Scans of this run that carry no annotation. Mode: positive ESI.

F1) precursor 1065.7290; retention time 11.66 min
mz_values = { 1065.7234,1025.7012,835.0525,794.6378,754.8661,481.9691,405.2192,357.0811,355.6663,323.3513,292.1325,288.1195,278.1093,255.8797,229.7502,204.2068,148.9041,136.9809,134.8517,100.0285,89.9787,56.0753 };
intensity_values = { 1.00,0.05,0.03,0.02,0.03,0.02,0.03,0.02,0.03,0.02,0.02,0.02,0.03,0.02,0.02,0.03,0.02,0.02,0.02,0.03,0.02,0.02 };

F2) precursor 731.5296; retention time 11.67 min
mz_values = { 731.5259 };
intensity_values = { 1.00 };

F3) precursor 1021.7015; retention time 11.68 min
mz_values = { 1021.9624,1021.8815,1021.6977 };
intensity_values = { 0.04,0.05,1.00 };

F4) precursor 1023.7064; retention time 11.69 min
mz_values = { 1023.7023,1021.8823,1021.6970 };
intensity_values = { 0.70,0.04,1.00 };

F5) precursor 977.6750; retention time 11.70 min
mz_values = { 977.9212,977.8410,977.6714 };
intensity_values = { 0.04,0.04,1.00 };

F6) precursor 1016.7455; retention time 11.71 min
mz_values = { 982.6968,981.6883,980.6794 };
intensity_values = { 0.11,0.56,1.00 };

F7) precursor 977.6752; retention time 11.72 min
mz_values = { 977.9209,977.8403,977.6714 };
intensity_values = { 0.04,0.04,1.00 };

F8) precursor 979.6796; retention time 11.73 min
mz_values = { 979.6778,977.9222,977.8405,977.6721 };
intensity_values = { 0.60,0.04,0.05,1.00 };

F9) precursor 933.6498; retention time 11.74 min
mz_values = { 933.8795,933.8038,933.6464 };
intensity_values = { 0.04,0.04,1.00 };

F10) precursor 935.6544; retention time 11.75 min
mz_values = { 935.6503,933.8776,933.8013,933.6445 };
intensity_values = { 0.62,0.04,0.04,1.00 };

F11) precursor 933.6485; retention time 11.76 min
mz_values = { 933.8781,933.6448 };
intensity_values = { 0.03,1.00 };

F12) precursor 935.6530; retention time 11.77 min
mz_values = { 935.6509,933.6448 };
intensity_values = { 0.81,1.00 };

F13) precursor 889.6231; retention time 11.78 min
mz_values = { 889.8365,889.7651,889.6194 };
intensity_values = { 0.04,0.05,1.00 };

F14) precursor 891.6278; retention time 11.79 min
mz_values = { 891.6250,889.8361,889.7675,889.6192 };
intensity_values = { 0.68,0.04,0.04,1.00 };

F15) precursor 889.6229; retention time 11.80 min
mz_values = { 889.8372,889.7682,889.6198 };
intensity_values = { 0.03,0.03,1.00 };

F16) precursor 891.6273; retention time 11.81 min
mz_values = { 891.6251,889.8368,889.7684,889.6194 };
intensity_values = { 0.70,0.03,0.04,1.00 };

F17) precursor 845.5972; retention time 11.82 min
mz_values = { 845.7955,845.7295,845.5938 };
intensity_values = { 0.04,0.05,1.00 };

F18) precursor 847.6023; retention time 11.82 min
mz_values = { 847.5986,845.7934,845.7290,845.5927 };
intensity_values = { 0.70,0.04,0.04,1.00 };

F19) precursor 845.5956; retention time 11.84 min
mz_values = { 845.7944,845.7290,845.5930 };
intensity_values = { 0.03,0.03,1.00 };

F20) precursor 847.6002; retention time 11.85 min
mz_values = { 847.5992,845.7950,845.7299,845.5932 };
intensity_values = { 0.72,0.03,0.05,1.00 };

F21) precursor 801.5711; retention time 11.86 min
mz_values = { 801.5680 };
intensity_values = { 1.00 };

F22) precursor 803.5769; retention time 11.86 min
mz_values = { 803.5725,801.5665 };
intensity_values = { 0.80,1.00 };

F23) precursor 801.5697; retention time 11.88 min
mz_values = { 801.7530,801.6957,801.5674 };
intensity_values = { 0.03,0.04,1.00 };

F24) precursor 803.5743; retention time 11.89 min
mz_values = { 803.5726,801.7515,801.6948,801.5668 };
intensity_values = { 0.83,0.03,0.04,1.00 };

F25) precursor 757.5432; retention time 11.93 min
mz_values = { 757.5412 };
intensity_values = { 1.00 };

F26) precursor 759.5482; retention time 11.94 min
mz_values = { 759.5469,757.5408 };
intensity_values = { 1.00,0.76 };

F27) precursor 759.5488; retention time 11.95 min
mz_values = { 759.5480,757.5422 };
intensity_values = { 1.00,0.71 };

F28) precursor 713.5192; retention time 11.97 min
mz_values = { 713.5160 };
intensity_values = { 1.00 };

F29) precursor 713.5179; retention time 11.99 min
mz_values = { 713.5158 };
intensity_values = { 1.00 };

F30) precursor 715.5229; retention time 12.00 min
mz_values = { 715.5209,713.5146 };
intensity_values = { 1.00,0.23 };

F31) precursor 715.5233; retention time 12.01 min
mz_values = { 715.5214,713.5148 };
intensity_values = { 1.00,0.23 };

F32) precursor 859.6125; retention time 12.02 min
mz_values = { 859.6085 };
intensity_values = { 1.00 };

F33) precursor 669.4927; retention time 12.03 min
mz_values = { 669.4891,469.3130 };
intensity_values = { 1.00,0.01 };

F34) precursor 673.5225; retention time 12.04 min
mz_values = { 673.6625,673.5192,672.4976 };
intensity_values = { 0.03,1.00,0.24 };

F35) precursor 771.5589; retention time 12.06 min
mz_values = { 771.5560,331.1714,104.1061 };
intensity_values = { 1.00,0.01,0.01 };

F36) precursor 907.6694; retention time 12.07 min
mz_values = { 907.6649,751.7676,734.9201,720.3553,702.5342,669.4639,573.7198,531.6588,418.3817,400.0531,244.0287,219.8743,193.8792,175.9611,175.9491,117.0906,104.0661,71.0420 };
intensity_values = { 1.00,0.02,0.02,0.02,0.02,0.04,0.02,0.02,0.02,0.02,0.02,0.02,0.02,0.02,0.02,0.02,0.02,0.02 };

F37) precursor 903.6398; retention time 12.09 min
mz_values = { 903.6340,764.9803,713.5104,669.5000,578.8491,448.3063,405.8916,400.4567,302.7426,227.9578,225.2547,197.8427 };
intensity_values = { 1.00,0.01,0.01,0.02,0.01,0.01,0.01,0.01,0.01,0.01,0.01,0.01 };

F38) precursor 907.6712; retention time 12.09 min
mz_values = { 907.6646,722.3729,661.3458,534.4155,336.8231,254.8626,252.8758,109.1337,88.0870,81.8848,65.9697 };
intensity_values = { 1.00,0.03,0.03,0.03,0.03,0.03,0.04,0.03,0.03,0.04,0.03 };

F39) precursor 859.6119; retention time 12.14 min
mz_values = { 859.6078,858.6057 };
intensity_values = { 1.00,0.04 };

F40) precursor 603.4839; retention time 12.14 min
mz_values = { 599.6116,512.7485,501.3666,497.2245,360.3221,329.2510,306.7371,194.8293,169.0252,137.0744,131.0707,125.8634,124.9995,110.0758,104.1291,95.9162,89.0594,67.0406,50.0437 };
intensity_values = { 0.17,0.19,0.35,0.17,0.18,0.16,0.17,0.17,0.45,0.18,0.17,0.19,1.00,0.18,0.18,0.16,0.36,0.17,0.15 };

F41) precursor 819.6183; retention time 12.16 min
mz_values = { 819.6123,604.5504,593.2541,440.7103,283.9497,240.7386,220.0570,122.8731,103.9842,55.9243,52.9320 };
intensity_values = { 1.00,0.02,0.02,0.02,0.02,0.02,0.02,0.02,0.02,0.02,0.02 };

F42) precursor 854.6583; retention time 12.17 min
mz_values = { 800.8262,540.3430,311.2942,283.2625,255.2321,245.1777,241.2148,227.1999,213.1484,186.1256,185.1532 };
intensity_values = { 0.03,0.03,0.13,0.29,0.06,0.03,0.26,1.00,0.06,0.03,0.26 };

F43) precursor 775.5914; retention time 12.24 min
mz_values = { 775.5877 };
intensity_values = { 1.00 };

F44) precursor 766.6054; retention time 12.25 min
mz_values = { 717.6815,701.4223,665.1442,646.9213,530.7407,461.2696,385.9194,335.0067,241.2153,227.1997,227.1297,206.9831,124.8811,99.1220,62.8947,56.9735,52.9453 };
intensity_values = { 0.04,0.04,0.04,0.04,0.04,0.03,0.04,0.04,1.00,1.00,0.05,0.04,0.04,0.04,0.03,0.03,0.04 };

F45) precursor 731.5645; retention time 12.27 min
mz_values = { 731.5623 };
intensity_values = { 1.00 };

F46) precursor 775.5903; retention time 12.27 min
mz_values = { 775.7631,775.7079,775.5873 };
intensity_values = { 0.03,0.04,1.00 };

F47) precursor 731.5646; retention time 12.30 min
mz_values = { 731.5585 };
intensity_values = { 1.00 };

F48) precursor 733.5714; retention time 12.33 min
mz_values = { 733.5681,731.5614 };
intensity_values = { 1.00,0.26 };

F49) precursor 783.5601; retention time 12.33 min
mz_values = { 783.5565,653.4675,650.3065,556.2220,555.2184,345.7565,273.1783,270.9845,254.3086,249.8920,209.1023,123.1544,87.8839,83.8973,68.0749,67.9976,61.9635,58.0129 };
intensity_values = { 1.00,0.01,0.01,0.07,0.08,0.01,0.01,0.01,0.01,0.01,0.01,0.01,0.01,0.01,0.01,0.01,0.01,0.01 };

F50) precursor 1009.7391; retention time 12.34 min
mz_values = { 1009.7335,655.8981,626.3818,459.0219,427.7803,365.2605,350.6682,328.7321,286.0421,252.0149,175.1418,149.1942,114.0540,67.0939,61.9888,61.0184,52.0184 };
intensity_values = { 1.00,0.04,0.03,0.06,0.03,0.03,0.03,0.03,0.03,0.03,0.03,0.03,0.03,0.03,0.03,0.03,0.03 };

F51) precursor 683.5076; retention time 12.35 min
mz_values = { 683.5046,484.3309,483.3273 };
intensity_values = { 1.00,0.01,0.02 };

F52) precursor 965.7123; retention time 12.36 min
mz_values = { 965.7070,912.2547,866.8771,814.5876,812.8428,784.3412,722.0433,589.5052,443.8590,344.8535,268.0486,228.8376,215.9432,199.8981 };
intensity_values = { 1.00,0.03,0.03,0.02,0.04,0.02,0.02,0.03,0.02,0.04,0.02,0.03,0.02,0.02 };

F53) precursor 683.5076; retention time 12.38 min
mz_values = { 683.5045,484.3301,483.3277 };
intensity_values = { 1.00,0.01,0.02 };

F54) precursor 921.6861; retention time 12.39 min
mz_values = { 921.6797,737.8795,703.1888,702.6796,613.2508,593.0674,494.1296,457.7168,439.2585,297.9981,276.9110,183.0702,139.8251,128.1061,119.0333,111.9748,105.9695,90.0890,80.9409,67.9658,60.0079 };
intensity_values = { 1.00,0.01,0.02,0.01,0.02,0.02,0.02,0.01,0.02,0.02,0.02,0.01,0.02,0.01,0.01,0.01,0.01,0.02,0.01,0.01,0.01 };

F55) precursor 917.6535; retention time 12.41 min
mz_values = { 917.6486,833.6807,604.7395,430.9664,366.9302,317.6613,299.9977,259.9903,131.1231,121.9545,91.9888,64.0914,55.0023 };
intensity_values = { 1.00,0.01,0.01,0.01,0.01,0.01,0.01,0.01,0.01,0.01,0.01,0.01,0.01 };

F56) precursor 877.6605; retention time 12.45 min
mz_values = { 877.6540,702.1469,619.3503,607.2618,499.3044,477.8156,412.9953,411.4295,401.6641,376.3531,365.3977,299.7956,289.2728,225.9234,185.0267,152.0234,134.0583,119.9871,117.1576,89.9274,50.0388 };
intensity_values = { 1.00,0.02,0.02,0.02,0.02,0.02,0.02,0.02,0.02,0.02,0.02,0.02,0.02,0.02,0.02,0.02,0.02,0.02,0.02,0.02,0.02 };

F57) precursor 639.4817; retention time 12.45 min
mz_values = { 639.4787,439.3020 };
intensity_values = { 1.00,0.01 };

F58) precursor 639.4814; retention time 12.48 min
mz_values = { 639.4786,440.3046,439.3013 };
intensity_values = { 1.00,0.01,0.02 };

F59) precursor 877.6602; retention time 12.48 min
mz_values = { 877.6545,822.4987,812.2870,777.9880,737.5114,586.3739,520.6727,465.0579,281.2104,169.0517,132.1135,90.0978,58.0742 };
intensity_values = { 1.00,0.02,0.02,0.03,0.02,0.02,0.02,0.02,0.02,0.02,0.02,0.02,0.03 };

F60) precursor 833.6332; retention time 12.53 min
mz_values = { 833.8253,833.7632,833.6291,832.6153 };
intensity_values = { 0.03,0.03,1.00,0.03 };

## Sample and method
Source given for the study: environmental samples
MS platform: LTQ Orbitrap Elite
Material: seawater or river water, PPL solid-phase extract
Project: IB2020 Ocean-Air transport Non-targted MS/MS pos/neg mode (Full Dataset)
